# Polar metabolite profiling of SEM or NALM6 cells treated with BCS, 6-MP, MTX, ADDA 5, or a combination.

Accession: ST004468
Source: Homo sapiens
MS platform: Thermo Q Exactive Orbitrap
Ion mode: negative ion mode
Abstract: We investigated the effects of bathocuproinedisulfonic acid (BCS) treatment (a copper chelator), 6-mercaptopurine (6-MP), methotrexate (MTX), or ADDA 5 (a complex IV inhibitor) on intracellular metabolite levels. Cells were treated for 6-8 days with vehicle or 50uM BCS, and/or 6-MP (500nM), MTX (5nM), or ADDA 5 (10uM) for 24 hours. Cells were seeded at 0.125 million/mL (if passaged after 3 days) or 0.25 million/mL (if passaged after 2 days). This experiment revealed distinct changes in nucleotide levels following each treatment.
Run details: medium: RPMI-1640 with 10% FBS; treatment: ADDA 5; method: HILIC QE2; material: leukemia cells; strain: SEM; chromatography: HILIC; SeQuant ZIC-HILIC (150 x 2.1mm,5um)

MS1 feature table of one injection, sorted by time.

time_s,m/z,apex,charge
475,616.088,2.1e5,-
475,131.036,2.0e5,-
477,99.009,1.3e6,-
477,305.051,9.7e5,-
477,382.063,5.6e5,1
477,357.094,5.2e5,1
477,401.057,4.3e5,-
477,151.997,3.8e5,-
477,128.000,3.0e5,-
477,403.033,2.2e5,-
478,331.048,4.6e5,-
478,427.054,2.7e5,-
478,334.058,2.6e5,-
478,381.079,5.0e5,-
478,98.025,3.4e5,-
478,431.077,2.7e5,-
478,350.073,2.5e5,-
478,410.046,1.9e5,-
478,399.090,1.9e5,-
480,86.025,8.7e5,-
480,232.046,3.0e5,-
480,185.987,2.7e5,-
480,189.005,2.6e5,-
480,364.069,2.5e5,-
480,319.067,2.4e5,-
480,81.046,2.0e5,-
480,426.070,1.9e5,-
481,277.037,1.5e6,1
481,91.022,2.9e5,-
481,270.008,2.5e5,-
481,465.069,2.4e5,-
481,164.057,2.3e5,-
481,335.077,2.0e5,-
482,477.069,7.6e5,-
482,393.049,2.3e5,-
482,379.068,2.0e5,-
483,135.031,3.7e6,-
483,362.054,1.9e6,1
483,378.049,1.8e6,-
483,130.024,5.7e5,-
483,377.053,5.2e5,-
483,336.074,5.2e5,-
483,375.038,4.9e5,-
483,287.052,4.3e5,-
483,243.062,2.6e5,-
483,140.037,2.6e5,-
483,318.064,2.4e5,-
483,130.011,2.3e5,-
483,379.033,2.2e5,-
483,432.082,2.0e5,-
483,378.997,2.0e5,-
483,396.971,1.9e5,-
484,495.080,2.3e5,-
484,381.048,3.4e6,1
484,362.042,1.9e6,-
484,327.047,1.6e6,1
484,346.078,1.2e6,1
484,355.052,9.7e5,-
484,380.064,8.8e5,1
484,433.080,6.8e5,1
484,361.058,5.4e5,-
484,276.041,4.3e5,-
484,523.132,4.3e5,1
484,397.008,3.4e5,-
484,111.021,3.2e5,-
484,328.068,3.0e5,-
484,542.045,2.3e5,1
485,153.068,1.2e6,-
485,123.058,1.1e6,-
485,380.052,9.2e5,-
485,376.050,6.5e5,-
485,71.014,5.5e5,-
485,255.062,5.4e5,1
485,808.122,3.6e5,-
485,189.022,3.1e5,-
485,204.052,2.9e5,-
485,379.052,2.2e5,-
487,320.062,1.8e6,1
487,222.062,6.5e5,-
487,229.959,6.4e5,-
487,166.055,3.7e5,-
487,415.100,3.3e5,1
487,76.970,2.9e5,-
487,345.027,2.0e5,-
488,403.556,4.3e5,-
488,402.991,4.2e5,1
488,291.053,1.9e6,1
488,121.042,4.7e5,-
488,455.040,3.1e5,1
488,275.002,3.0e5,-
488,275.021,2.4e5,-
488,127.022,1.9e5,-
488,377.034,1.8e5,-
488,563.950,1.8e5,-
490,163.018,5.2e5,-
490,372.073,4.6e5,-
490,290.057,4.1e5,-
490,370.016,2.2e5,-
490,116.984,1.8e5,-
491,373.070,2.3e6,1
491,246.062,6.6e5,-
491,393.079,4.9e5,-
491,292.067,4.9e5,-
491,375.085,3.2e5,-
491,247.063,3.0e5,-
491,328.013,2.1e5,-
491,411.090,2.1e5,-
491,245.078,2.0e5,-
493,133.016,2.4e6,-
493,365.084,1.3e6,-
493,109.042,1.2e6,-
493,367.069,8.8e5,1
493,157.063,6.8e5,-
493,446.991,5.8e5,-
493,219.051,4.6e5,-
493,153.032,4.4e5,-
493,124.989,2.3e5,-
493,387.066,2.1e5,-
494,369.013,1.8e6,-
494,349.014,3.3e5,1
494,87.009,1.8e6,-
494,75.009,1.7e6,-
494,99.009,1.1e6,-
494,366.997,1.1e6,1
494,293.069,4.3e5,-
494,174.013,3.6e5,-
494,258.023,3.3e5,-
494,219.176,2.8e5,-
494,262.018,2.8e5,-
494,250.984,2.0e5,-
496,336.062,2.9e6,-
496,195.052,2.2e6,-
496,345.075,8.5e5,-
496,103.000,4.4e5,-
496,371.029,4.2e5,-
496,305.024,4.0e5,-
496,155.001,3.7e5,-
496,176.057,3.1e5,-
496,103.007,2.8e5,-
496,315.034,2.3e5,-
497,339.074,2.3e6,1
497,349.039,1.6e6,-
497,211.002,9.1e5,-
497,135.073,7.8e5,-
497,353.009,6.9e5,-
497,302.052,6.3e5,-
497,341.975,4.3e5,-
497,106.997,3.6e5,-
497,515.035,3.3e5,-
497,292.087,2.4e5,-
497,325.023,1.9e5,-
497,157.013,1.9e5,-
497,325.058,1.9e5,-
498,367.988,3.7e5,-
499,263.058,2.7e6,1
499,341.018,2.0e6,-
499,262.062,6.4e5,-
499,428.095,6.1e5,1
499,338.078,5.8e5,-
499,189.041,4.9e5,-
499,418.996,4.5e5,-
499,343.034,3.9e5,-
499,459.045,3.8e5,-
499,185.970,3.8e5,-
499,279.068,3.3e5,-
499,394.009,2.3e5,-
499,367.099,2.2e5,-
499,181.073,2.1e5,-
499,489.055,2.0e5,-
499,405.085,1.9e5,-
500,351.055,3.3e5,-
500,89.024,2.1e6,-
500,117.021,2.1e6,-
500,316.991,1.8e6,1
500,71.014,1.5e6,-
500,321.046,1.2e6,-
500,329.072,9.3e5,-
500,299.062,5.8e5,-
500,204.016,2.8e5,-
500,353.018,2.0e5,-
500,395.045,1.9e5,-
501,487.040,5.4e5,-
501,295.013,4.4e5,-
501,273.073,4.1e5,-
501,247.027,2.6e5,-
501,313.023,2.1e6,1
501,291.083,1.7e6,-
501,163.082,6.2e5,-
501,293.051,5.7e5,-
501,215.068,4.9e5,-
501,342.021,4.2e5,-
501,101.004,3.8e5,-
501,271.067,3.6e5,-
501,103.032,3.6e5,-
501,165.098,2.8e5,-
503,356.110,4.2e5,-
503,318.083,2.8e5,-
503,352.057,2.5e5,-
503,351.003,2.0e5,-
504,380.064,5.0e5,-
